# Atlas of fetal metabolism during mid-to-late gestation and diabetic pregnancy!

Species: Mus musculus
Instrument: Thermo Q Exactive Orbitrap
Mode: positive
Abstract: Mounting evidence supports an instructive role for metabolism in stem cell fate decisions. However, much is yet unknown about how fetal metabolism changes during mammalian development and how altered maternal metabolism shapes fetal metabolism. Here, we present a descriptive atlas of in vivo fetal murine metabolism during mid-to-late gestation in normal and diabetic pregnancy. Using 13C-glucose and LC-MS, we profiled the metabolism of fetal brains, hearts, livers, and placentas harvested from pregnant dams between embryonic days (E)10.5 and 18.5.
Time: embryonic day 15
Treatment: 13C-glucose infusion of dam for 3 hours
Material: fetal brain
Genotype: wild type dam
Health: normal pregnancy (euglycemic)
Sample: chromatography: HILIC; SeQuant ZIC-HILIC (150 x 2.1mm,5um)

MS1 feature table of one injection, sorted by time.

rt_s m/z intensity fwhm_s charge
790 396.915 1.2e4 102 -
790 336.914 9.1e3 19 -
790 391.960 8.5e3 172 -
790 113.071 7.7e3 287 -
790 313.982 7.7e3 252 -
790 104.073 5.2e3 26 -
793 175.142 6.7e4 23 -
793 203.006 2.1e4 165 -
793 163.033 1.7e4 303 -
793 400.886 1.5e4 61 -
793 164.008 8.6e3 99 -
793 187.108 7.3e3 51 -
793 225.122 5.8e3 278 -
796 212.014 7.1e4 79 -
796 175.152 3.5e4 16 -
796 291.068 1.4e4 265 -
796 242.999 1.0e4 134 -
796 290.034 9.9e3 283 -
796 239.932 7.8e3 263 -
796 198.943 7.7e3 183 -
796 178.986 7.7e3 141 -
796 392.286 7.2e3 355 -
796 92.071 5.7e3 266 -
796 272.258 5.5e3 30 -
796 140.021 5.2e3 281 -
800 164.067 1.4e5 433 1
800 217.950 1.4e4 238 -
800 158.922 9.5e3 169 -
800 180.904 9.5e3 53 -
800 103.087 5.9e3 174 -
803 123.040 8.3e4 508 1
803 142.948 6.8e4 190 -
803 220.925 2.3e4 179 -
803 223.954 1.2e4 189 -
803 244.932 6.5e3 287 -
803 150.076 6.5e3 298 -
806 451.118 1.1e5 17 1
806 473.100 4.6e4 17 1
806 137.984 3.4e4 307 -
806 252.163 3.2e4 23 2
806 495.083 1.2e4 13 -
806 201.973 1.1e4 155 -
806 621.568 8.6e3 38 -
806 198.123 7.6e3 348 -
806 201.159 7.5e3 310 -
806 193.001 7.5e3 111 -
806 200.164 7.4e3 300 -
806 202.144 6.6e3 325 -
806 180.086 6.5e3 304 -
806 142.123 5.1e3 55 -
810 189.202 3.3e4 10 -
810 122.006 3.2e4 307 -
810 189.148 1.4e4 41 -
810 215.016 8.3e3 82 -
810 195.065 7.9e3 328 -
810 318.938 7.2e3 252 -
810 167.106 6.2e3 295 -
810 250.180 5.7e3 243 -
810 84.045 5.0e3 103 -
813 190.131 7.3e4 27 -
813 212.126 4.8e4 37 -
813 144.113 4.4e4 27 -
813 211.116 4.1e4 24 -
813 400.222 2.0e4 27 -
813 274.056 1.5e4 263 -
813 212.068 1.3e4 33 -
813 96.958 1.2e4 304 -
813 233.098 1.2e4 24 -
813 233.124 8.4e3 14 -
813 260.010 5.2e3 21 -
816 189.143 3.1e4 17 -
816 189.146 1.6e4 27 -
816 322.909 1.1e4 176 -
816 172.108 1.1e4 40 -
816 454.868 7.8e3 267 -
816 147.168 5.4e3 133 -
820 189.204 4.2e4 24 -
820 189.142 2.2e4 27 -
820 189.062 1.8e4 31 -
820 200.128 8.1e3 298 -
820 222.920 7.6e3 187 -
820 226.107 5.8e3 166 -
820 173.136 5.7e3 325 -
820 113.060 5.5e3 84 -
820 172.169 5.4e3 35 -
820 118.091 5.3e3 70 -
820 83.061 5.2e3 140 -
820 81.045 4.8e3 81 -
823 226.179 5.0e3 195 -
827 212.063 4.9e4 49 -
827 270.180 6.8e3 256 -
827 469.019 6.8e3 18 -
827 104.059 5.9e3 167 -
830 257.932 2.4e5 28 -
830 274.959 7.5e4 28 -
830 262.888 7.0e4 28 -
830 279.914 4.0e4 28 -
830 306.851 1.2e4 28 -
830 325.896 9.9e3 25 -
830 300.843 8.3e3 25 -
830 118.073 6.5e3 175 -
830 278.861 6.3e3 21 -
830 73.065 4.3e3 49 -
830 216.159 3.6e3 21 -
834 284.869 3.9e4 28 -
834 360.905 6.3e3 18 -
834 495.847 5.8e3 21 -
834 274.175 5.7e3 119 -
834 490.892 5.6e3 21 -
837 212.129 5.3e4 60 -
837 118.100 7.0e3 84 -
837 104.082 6.7e3 77 -
837 366.910 5.7e3 18 -
837 210.061 4.7e3 32 -
837 170.129 4.5e3 56 -
841 212.053 1.5e4 46 -
841 124.004 4.5e3 60 -
841 166.050 4.4e3 28 -
844 104.074 4.2e3 56 -
848 182.117 3.6e3 25 -
848 178.903 3.4e3 25 -
851 212.059 3.9e4 25 -
851 364.835 3.1e4 25 -
851 386.817 9.4e3 18 -
851 342.201 6.8e3 147 -
851 91.054 4.5e3 161 -
851 274.273 4.0e3 32 -
855 337.898 1.3e5 25 -
855 354.925 9.6e4 25 -
855 359.880 3.4e4 25 -
855 342.853 3.3e4 25 -
855 212.133 2.2e4 39 -
855 400.895 9.9e3 21 -
855 405.849 6.2e3 21 -
855 474.871 5.5e3 14 -
855 169.047 5.1e3 161 -
855 246.242 4.1e3 39 -
859 261.120 3.3e4 312 -
859 416.872 5.1e3 14 -
859 290.905 3.7e3 46 -
862 212.138 1.5e4 91 -
862 212.069 9.3e3 84 -
862 274.930 6.1e3 74 -
862 251.054 5.0e3 157 -
862 104.067 4.7e3 60 -
862 331.173 3.5e3 21 -
866 257.149 1.6e4 91 -
866 277.094 9.0e3 243 -
866 214.180 5.2e3 136 -
866 271.226 4.3e3 28 -
869 187.107 4.7e3 56 -
869 186.912 4.2e3 73 -
873 201.112 6.6e3 329 -
876 193.094 6.4e4 257 -
876 209.069 3.6e4 227 -
876 212.052 1.5e4 77 -
876 118.052 7.2e3 302 -
876 252.048 4.9e3 112 -
876 220.132 4.6e3 70 -
876 354.284 4.6e3 24 -
876 136.946 4.3e3 24 -
876 216.159 4.1e3 24 -
876 150.026 3.9e3 52 -
876 236.112 3.4e3 28 -
879 212.175 6.1e4 63 -
879 432.886 1.0e4 269 -
879 203.052 8.0e3 258 -
879 212.121 7.7e3 49 -
879 171.088 5.5e3 66 -
879 216.123 4.9e3 126 -
879 414.876 4.4e3 42 -
883 541.042 4.6e3 21 -
887 434.891 2.1e4 25 -
887 417.864 9.7e3 21 -
887 439.846 5.9e3 21 -
890 171.172 6.0e3 140 -
890 138.066 5.0e3 38 -
890 213.180 4.7e3 18 -
890 279.093 4.1e3 45 -
894 212.011 4.3e4 21 -
894 140.959 6.1e3 277 -
894 118.091 5.0e3 14 -
894 144.138 4.4e3 53 -
894 104.074 4.3e3 39 -
897 171.149 2.3e5 35 -
897 331.001 4.5e3 42 -
897 262.124 4.4e3 52 -
897 225.195 4.2e3 28 -
897 123.007 3.9e3 45 -
897 187.945 3.7e3 42 -
901 180.102 5.1e3 233 -
901 300.194 4.9e3 181 -
901 112.076 4.5e3 133 -
901 116.002 3.8e3 24 -
904 621.317 6.0e3 31 -
904 161.092 4.1e3 60 -
908 212.015 4.8e4 17 -
908 212.126 3.1e4 28 -
908 194.098 5.2e3 102 -
908 216.159 4.0e3 46 -
